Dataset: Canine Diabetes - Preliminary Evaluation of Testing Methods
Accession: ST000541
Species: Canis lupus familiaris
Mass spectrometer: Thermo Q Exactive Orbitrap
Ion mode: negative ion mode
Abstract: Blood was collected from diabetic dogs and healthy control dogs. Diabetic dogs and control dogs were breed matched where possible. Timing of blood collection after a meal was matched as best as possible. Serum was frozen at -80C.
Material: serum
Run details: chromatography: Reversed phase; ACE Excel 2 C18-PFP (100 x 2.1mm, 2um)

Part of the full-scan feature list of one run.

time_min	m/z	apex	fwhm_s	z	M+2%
0.87	233.078	2.8e5	4	-	-
0.87	127.015	1.7e5	5	-	-
0.87	130.015	1.3e5	12	-	-
0.87	204.099	1.1e5	3	-	-
0.87	296.099	9.5e4	3	-	-
0.87	424.920	7.8e4	7	-	-
0.87	143.046	7.6e4	4	-	-
0.87	271.009	7.6e4	2	-	-
0.87	231.955	6.2e4	6	-	-
0.87	210.914	5.4e4	6	-	-
0.87	219.099	4.6e4	3	-	-
0.87	92.025	4.4e4	28	-	-
0.87	340.938	4.0e4	9	-	-
0.87	99.020	3.7e4	6	-	-
0.87	170.944	3.5e4	6	-	-
0.87	127.999	3.5e4	16	-	-
0.87	280.997	3.4e4	5	-	-
0.87	142.014	3.2e4	5	-	-
0.88	312.943	3.9e5	10	1	-
0.88	287.052	2.9e5	4	1	-
0.88	431.104	2.8e5	3	1	-
0.88	127.051	2.6e5	4	-	-
0.88	377.085	2.3e5	4	-	-
0.88	387.115	2.2e5	3	-	-
0.88	159.077	1.9e5	5	-	-
0.88	233.025	1.5e5	3	-	-
0.88	208.917	1.0e5	8	-	-
0.88	341.108	6.4e4	3	-	-
0.88	136.932	6.2e4	8	-	-
0.88	401.094	4.6e4	3	-	-
0.88	247.026	4.4e4	3	-	-
0.88	284.100	4.4e4	3	-	-
0.88	230.976	3.9e4	7	-	-
0.88	208.946	3.6e4	52	-	-
0.88	120.002	3.5e4	5	-	-
0.88	374.095	3.0e4	3	-	-
0.89	276.066	1.4e5	3	-	-
0.89	146.010	1.1e5	6	-	-
0.89	187.072	1.0e5	3	-	-
0.89	177.004	8.7e4	5	-	-
0.89	320.914	5.6e4	7	-	-
0.89	312.060	5.2e4	5	-	-
0.89	267.072	5.2e4	5	-	-
0.89	214.070	4.2e4	2	-	-
0.89	259.057	4.2e4	3	-	-
0.89	276.083	4.1e4	6	-	-
0.89	202.072	3.2e4	6	-	-
0.91	133.081	3.7e5	3	-	-
0.91	160.062	2.6e5	3	-	-
0.91	198.050	2.1e5	3	-	-
0.91	197.808	2.1e5	4	-	-
0.91	195.811	1.8e5	4	-	-
0.91	364.100	1.8e5	4	-	-
0.91	89.010	1.8e5	12	-	-
0.91	188.021	1.6e5	3	-	-
0.91	150.024	1.4e5	4	-	-
0.91	91.059	1.1e5	3	-	-
0.91	134.028	1.1e5	3	-	-
0.91	186.956	7.5e4	4	-	-
0.91	190.019	6.1e4	3	-	-
0.91	216.909	5.4e4	6	-	-
0.91	154.062	4.9e4	5	-	-
0.91	176.056	4.8e4	4	-	-
0.91	198.986	4.3e4	4	-	-
0.91	101.007	3.6e4	52	-	-
0.91	310.052	3.3e4	2	-	-
0.92	224.081	1.8e5	3	-	-
0.92	246.063	1.3e5	3	-	-
0.92	300.081	1.0e5	3	-	-
0.92	243.028	8.2e4	3	-	-
0.92	194.928	7.5e4	7	-	-
0.92	224.068	6.6e4	4	-	-
0.92	246.971	5.4e4	9	-	-
0.92	138.965	5.2e4	46	-	-
0.92	285.014	4.7e4	6	-	-
0.92	220.082	4.3e4	4	-	-
0.92	326.066	4.2e4	3	-	-
0.92	211.981	4.0e4	4	-	-
0.92	206.972	3.6e4	13	-	-
0.92	154.974	3.6e4	14	-	-
0.92	232.962	3.5e4	4	-	-
0.92	214.950	3.3e4	6	-	-
0.93	112.052	4.2e5	3	-	-
0.93	138.056	3.5e5	4	-	-
0.93	278.100	1.9e5	3	-	-
0.93	145.098	1.6e5	3	-	-
0.93	256.092	1.3e5	3	-	-
0.93	290.088	1.0e5	4	-	-
0.93	380.083	1.0e5	4	-	-
0.93	130.999	9.9e4	6	-	-
0.93	83.013	8.0e4	23	-	-
0.93	189.088	6.5e4	2	-	-
0.93	160.962	6.2e4	3	-	-
0.93	170.991	5.4e4	4	-	-
0.93	214.981	5.4e4	3	-	-
0.93	114.031	5.0e4	4	-	-
0.93	278.046	4.7e4	6	-	-
0.93	181.018	3.2e4	3	-	-
0.95	198.072	4.3e5	4	-	-
0.95	173.009	3.9e5	4	-	-
